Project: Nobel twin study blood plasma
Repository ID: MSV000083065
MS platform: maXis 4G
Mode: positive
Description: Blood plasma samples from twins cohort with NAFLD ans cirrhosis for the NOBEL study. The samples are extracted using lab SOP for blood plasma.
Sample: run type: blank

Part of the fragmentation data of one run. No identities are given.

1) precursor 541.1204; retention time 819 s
++++ (50-100%): m/z 541.122
+ (0-5%): m/z 149.042 225.044 281.051 282.282 283.051 299.063 300.064 301.057 302.062 344.973 416.040 505.103 506.106

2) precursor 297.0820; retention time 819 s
++++ (50-100%): m/z 225.045 248.989 281.049 283.029
+++ (20-50%): m/z 97.099 190.996 239.129 265.019 266.996 284.029 285.006 285.031
++ (5-20%): m/z 181.085 205.017

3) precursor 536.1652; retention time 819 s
++++ (50-100%): m/z 299.063
+++ (20-50%): m/z 149.046 167.056 281.049 300.062 503.107 504.109
++ (5-20%): m/z 282.279 301.059 344.977 415.034 505.107 519.138 520.138

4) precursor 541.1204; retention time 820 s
++++ (50-100%): m/z 541.121
+ (0-5%): m/z 149.043 167.056 225.044 282.278 283.052 299.062 300.064 301.060 302.056 361.025 416.036 505.106 506.110

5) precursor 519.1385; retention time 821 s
++++ (50-100%): m/z 299.062
+++ (20-50%): m/z 149.044 167.055 281.051 300.062 415.037
++ (5-20%): m/z 223.064 225.043 239.094 282.051 301.058 344.976 359.031 503.108

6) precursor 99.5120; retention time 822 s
++++ (50-100%): m/z 97.009
+++ (20-50%): m/z 88.003 98.007
++ (5-20%): m/z 79.995 80.996 90.002

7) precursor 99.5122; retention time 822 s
++++ (50-100%): m/z 97.010
+++ (20-50%): m/z 79.001 88.003 98.007
++ (5-20%): m/z 79.996 83.996 89.003

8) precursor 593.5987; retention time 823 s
++++ (50-100%): m/z 225.043 251.095 299.060 310.311
+++ (20-50%): m/z 223.065 593.598
++ (5-20%): m/z 207.035 224.067 226.041 252.097 281.050 300.061 309.326 311.311

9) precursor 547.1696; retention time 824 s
++++ (50-100%): m/z 299.061
+++ (20-50%): m/z 149.044 251.094 281.047 283.027 300.063 544.109 545.366
++ (5-20%): m/z 158.987 252.109 265.020 503.102 545.117 545.217

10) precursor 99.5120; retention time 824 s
++++ (50-100%): m/z 97.009
+++ (20-50%): m/z 88.004
++ (5-20%): m/z 78.999 80.940 89.001 98.010

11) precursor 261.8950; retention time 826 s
++++ (50-100%): m/z 261.894
++ (5-20%): m/z 116.971 169.092 193.872 202.861 204.167 215.885 221.103 228.893 230.873 233.904 238.000 240.000 243.893

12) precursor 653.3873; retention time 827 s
++++ (50-100%): m/z 653.388
++ (5-20%): m/z 167.055 225.042 227.047 251.103 299.057 355.071 356.069 359.027 429.090
+ (0-5%): m/z 233.176 264.263 282.051 415.026

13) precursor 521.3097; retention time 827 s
++++ (50-100%): m/z 521.309
++ (5-20%): m/z 223.063 225.046 239.097 281.049 299.062 300.065 326.968
+ (0-5%): m/z 148.066 149.042 209.014 282.065 344.977 504.114

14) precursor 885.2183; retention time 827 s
++++ (50-100%): m/z 885.216
+++ (20-50%): m/z 225.041 239.095 251.094 285.009 299.063 355.072 882.231
++ (5-20%): m/z 226.045 281.046 371.105 372.103 881.231 883.256

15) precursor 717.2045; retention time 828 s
++++ (50-100%): m/z 717.206
++ (5-20%): m/z 161.096 184.071 188.906 239.093 241.062 282.282 285.028 439.214 538.131 588.096 713.349 714.648 715.245

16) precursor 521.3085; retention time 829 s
++++ (50-100%): m/z 521.309
+++ (20-50%): m/z 299.059
++ (5-20%): m/z 149.047 190.901 223.064 225.041 239.094 283.030 300.062
+ (0-5%): m/z 140.044 207.034 281.053 503.101 518.318

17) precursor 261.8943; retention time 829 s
++++ (50-100%): m/z 194.012 201.062 202.868 210.882 215.016 215.887 233.888 243.887 245.884 261.897
+++ (20-50%): m/z 147.081 202.165 238.884 260.196

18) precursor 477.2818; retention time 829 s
++++ (50-100%): m/z 477.281
++ (5-20%): m/z 82.945 190.905 363.172 475.273
+ (0-5%): m/z 123.113 175.013 207.995 208.914 237.112 268.130 360.180 467.053 475.303

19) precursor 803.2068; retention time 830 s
++++ (50-100%): m/z 355.071 371.102
+++ (20-50%): m/z 184.074 225.043 285.009 299.060 356.073 372.100 373.096
++ (5-20%): m/z 223.066 357.068 359.027 429.089 445.125

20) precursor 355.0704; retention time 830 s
++++ (50-100%): m/z 91.055 285.007 355.069
+++ (20-50%): m/z 98.982 149.135 250.967 271.078
++ (5-20%): m/z 123.071 147.119 169.084 268.025 269.984 275.273 294.925

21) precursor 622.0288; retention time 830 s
++++ (50-100%): m/z 622.029
++ (5-20%): m/z 137.057 155.060 157.119 210.919 287.949 288.929 293.183 368.392 475.004 475.996 540.006 619.409 620.285

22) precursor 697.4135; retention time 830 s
++++ (50-100%): m/z 697.412
++ (5-20%): m/z 190.902 299.054
+ (0-5%): m/z 113.071 147.062 165.088 208.908 281.049 291.157 355.060 359.026 361.033 577.518 625.317

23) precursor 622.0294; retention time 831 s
++++ (50-100%): m/z 622.024
+++ (20-50%): m/z 620.400
++ (5-20%): m/z 210.918 211.036 227.889 253.147 274.931 311.950 346.147 475.982 540.003 558.016 619.407 619.578

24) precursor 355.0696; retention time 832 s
++++ (50-100%): m/z 285.010 355.070
+++ (20-50%): m/z 91.058 250.965 267.004 268.980 286.009
++ (5-20%): m/z 81.071 123.045 181.086 184.076 260.111 268.009 303.018

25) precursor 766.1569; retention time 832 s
++++ (50-100%): m/z 766.156
++ (5-20%): m/z 184.073 223.065 225.042 227.042 281.050 299.062 300.065 301.059 355.069 356.071 357.069 372.104 373.101

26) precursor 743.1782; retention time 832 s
++++ (50-100%): m/z 184.072 355.071 371.100 741.438
+++ (20-50%): m/z 225.043 266.999 281.050 285.009 299.062 357.071 372.101
++ (5-20%): m/z 207.032 223.064 356.069

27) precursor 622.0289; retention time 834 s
++++ (50-100%): m/z 622.030
++ (5-20%): m/z 190.903 475.985 540.021 619.393
+ (0-5%): m/z 123.044 145.125 205.088 246.916 272.203 477.995 539.993 583.003 605.906

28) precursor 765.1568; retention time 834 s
++++ (50-100%): m/z 765.156
++ (5-20%): m/z 184.072 223.064 225.043 299.062 355.069 356.072 357.068 371.102 372.103 373.100
+ (0-5%): m/z 207.032 224.064 300.063

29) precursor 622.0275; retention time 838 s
++++ (50-100%): m/z 622.028
++ (5-20%): m/z 97.066 123.040 140.066 173.154 190.902 226.913 333.954 351.967 455.992 475.987 539.996 563.331 620.344

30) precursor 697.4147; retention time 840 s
++++ (50-100%): m/z 697.412
++ (5-20%): m/z 149.044 239.101
+ (0-5%): m/z 86.095 178.989 191.907 193.093 197.043 219.140 225.041 227.128 237.115 271.116 303.167
